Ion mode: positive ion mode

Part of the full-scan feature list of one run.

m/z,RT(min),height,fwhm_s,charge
158.007,6.82,1.6e1,4,-
112.969,6.83,9.1e0,7,-
285.163,6.83,9.1e0,4,-
117.938,6.87,8.9e0,6,-
143.962,6.89,1.0e1,5,-
186.956,6.90,3.7e1,5,-
271.185,6.90,5.1e0,3,-
111.984,6.93,2.0e1,3,-
130.007,6.93,1.0e1,4,-
111.523,6.95,9.1e0,6,-
581.322,6.97,6.1e0,4,-
599.316,6.98,2.9e1,5,-
112.961,6.98,1.1e1,2,-
129.963,6.98,6.1e0,3,-
557.175,6.98,2.5e1,4,-
599.307,6.99,2.2e1,8,-
142.965,7.00,7.1e0,7,-
497.150,7.01,4.1e1,7,-
115.967,7.01,2.3e1,4,-
234.029,7.04,4.1e0,4,-
139.990,7.04,1.9e1,6,-
112.962,7.04,1.5e1,6,-
714.091,7.05,1.4e1,4,-
529.176,7.06,1.5e1,5,-
182.987,7.06,1.2e1,7,-
114.976,7.06,9.5e0,4,-
141.965,7.07,4.5e1,8,-
111.519,7.07,9.1e0,6,-
149.956,7.07,8.2e0,4,-
184.989,7.09,1.0e1,6,-
115.964,7.09,1.5e1,5,-
171.995,7.10,1.0e1,3,-
301.078,7.12,3.5e1,6,-
681.427,7.12,2.1e1,4,-
361.278,7.12,5.1e0,7,-
307.093,7.13,3.9e1,7,-
908.282,7.13,1.1e1,2,-
594.288,7.13,9.1e0,5,-
696.391,7.13,4.1e0,3,-
360.280,7.14,4.6e1,7,-
367.196,7.14,2.5e1,4,-
159.119,7.14,2.3e1,6,-
692.360,7.14,1.8e1,3,-
125.102,7.14,6.1e0,5,-
679.438,7.15,2.4e1,2,-
391.151,7.15,9.1e0,4,-
111.983,7.15,2.2e1,10,-
763.300,7.15,6.1e0,4,-
365.141,7.16,4.5e1,9,-
167.140,7.16,1.5e1,5,-
236.174,7.16,6.1e0,5,-
362.149,7.17,1.2e1,6,-
497.143,7.18,4.1e1,3,-
143.960,7.18,1.1e1,6,-
113.021,7.19,6.1e0,4,-
186.959,7.20,3.5e1,5,-
159.116,7.20,1.7e1,4,-
117.932,7.20,5.1e0,5,-
111.522,7.21,1.1e1,6,-
112.962,7.22,9.1e0,4,-
156.973,7.23,1.2e1,5,-
139.991,7.25,1.5e1,9,-
138.981,7.25,6.1e0,4,-
112.955,7.26,1.3e1,4,-
113.014,7.26,5.1e0,4,-
159.972,7.26,1.4e1,3,-
112.018,7.27,3.3e1,9,-
102.015,7.28,9.1e0,7,-
101.507,7.28,4.1e0,4,-
114.970,7.29,1.3e1,6,-
115.965,7.30,1.4e1,6,-
111.518,7.30,1.3e1,5,-
117.932,7.30,5.1e0,6,-
100.509,7.31,2.0e1,21,-
117.959,7.32,1.0e1,2,-
528.168,7.33,2.8e1,2,-
241.887,7.33,1.7e1,8,-
158.005,7.33,1.5e1,10,-
111.987,7.34,2.1e1,10,-
432.116,7.37,1.3e1,4,-
126.958,7.37,5.1e0,3,-
143.967,7.37,1.0e1,5,-
149.955,7.37,1.0e1,7,-
110.019,7.38,2.3e1,37,-
100.010,7.38,7.1e0,12,-
301.978,7.38,7.1e0,5,-
117.957,7.40,1.0e1,4,-
131.974,7.41,5.4e0,9,-
112.020,7.42,2.7e1,3,-
186.961,7.45,4.2e1,22,-
112.017,7.45,3.3e1,14,-
396.221,7.45,8.1e0,3,-
139.991,7.47,1.2e1,3,-
117.969,7.47,8.1e0,3,-
158.004,7.48,1.5e1,4,-
147.121,7.48,2.7e1,5,-
111.521,7.48,1.2e1,9,-
184.984,7.49,1.3e1,3,-
124.960,7.49,5.1e0,7,-
102.012,7.49,4.1e0,7,-
283.064,7.50,1.6e1,6,-
182.987,7.50,1.5e1,6,-
323.084,7.51,2.8e1,4,-
111.987,7.51,2.2e1,9,-
130.016,7.52,8.1e0,6,-
183.130,7.53,5.3e0,6,-
612.307,7.53,2.7e1,7,-
113.965,7.54,4.3e1,7,-
613.302,7.54,1.8e1,4,-
721.417,7.54,1.5e1,4,-
354.246,7.55,4.7e1,5,-
177.130,7.55,4.6e1,7,-
213.150,7.55,4.1e1,5,-
362.294,7.55,3.7e1,6,1
389.171,7.55,2.7e1,8,-
1097.564,7.55,1.8e1,5,-
267.074,7.56,3.4e1,6,-
507.380,7.56,3.3e1,5,-
171.106,7.56,2.2e1,6,-
167.143,7.56,2.2e1,5,-
364.164,7.56,7.1e0,5,-
213.154,7.57,4.5e1,6,-
159.121,7.57,4.2e1,8,-
155.001,7.57,1.6e1,7,-
684.452,7.57,1.1e1,4,-
369.213,7.58,1.7e1,6,-
390.176,7.58,8.5e0,4,-
111.519,7.58,7.7e0,9,-
330.262,7.58,6.1e0,3,-
112.517,7.58,5.1e0,5,-
117.073,7.59,6.6e0,4,-
131.084,7.59,4.1e0,3,-
184.988,7.59,1.2e1,3,-
117.936,7.59,5.1e0,4,-
712.388,7.60,1.8e1,4,1
100.512,7.60,1.3e1,10,-
182.997,7.60,8.4e0,4,-
251.078,7.61,8.1e0,3,-
196.148,7.63,2.0e1,5,-
109.106,7.64,1.7e1,6,-
569.368,7.64,2.2e1,3,1
981.450,7.64,1.3e1,5,-
181.149,7.64,1.2e1,4,-
565.168,7.64,5.1e0,5,-
135.119,7.65,3.5e1,8,-
121.105,7.65,2.4e1,5,-
105.073,7.65,1.9e1,5,-
597.326,7.65,1.7e1,3,-
109.097,7.65,1.3e1,4,-
870.405,7.65,9.1e0,5,-
117.972,7.65,5.1e0,6,-
133.103,7.66,4.5e1,7,-
119.088,7.66,4.1e1,6,-
484.245,7.66,3.4e1,7,-
486.255,7.66,2.4e1,6,-
158.002,7.66,1.1e1,6,-
754.326,7.66,1.0e1,3,-
137.134,7.67,4.5e1,5,-
480.230,7.67,3.8e1,5,-
135.122,7.67,3.8e1,5,-
119.087,7.67,3.4e1,7,-
310.096,7.67,2.5e1,6,-
159.117,7.67,1.5e1,3,-
147.122,7.67,5.1e0,5,-
547.148,7.68,8.1e0,6,-
309.106,7.70,2.3e1,10,-
115.080,7.70,8.3e0,3,-
552.329,7.71,1.3e1,7,-
241.897,7.71,1.0e1,5,-
268.078,7.72,2.5e1,7,-
253.120,7.72,5.1e0,4,-
159.960,7.73,1.2e1,3,-
180.146,7.74,4.2e1,3,-
141.958,7.74,3.8e1,5,-
105.070,7.74,1.1e1,6,-
154.992,7.75,2.1e1,5,-
102.037,7.75,4.5e0,4,-
169.977,7.75,9.1e0,5,-
107.082,7.75,9.1e0,4,-
114.968,7.75,8.1e0,5,-
159.968,7.76,1.3e1,4,-
253.120,7.76,5.1e0,4,-
169.981,7.77,1.4e1,9,-
171.991,7.78,1.2e1,7,-
137.130,7.78,1.2e1,2,-
117.962,7.78,9.1e0,4,-
327.117,7.78,6.1e0,3,-
121.105,7.79,1.3e1,3,-
113.018,7.80,7.1e0,9,-
111.989,7.80,1.9e1,3,-
140.960,7.81,5.1e0,6,-
156.994,7.82,5.9e0,4,-
110.019,7.83,2.1e1,13,-
149.953,7.83,5.1e0,4,-
114.968,7.84,1.0e1,4,-
143.958,7.85,1.4e1,4,-
201.009,7.85,1.1e1,4,-
257.233,7.86,3.8e1,4,-
111.987,7.86,2.4e1,5,-
141.964,7.88,4.6e1,8,-
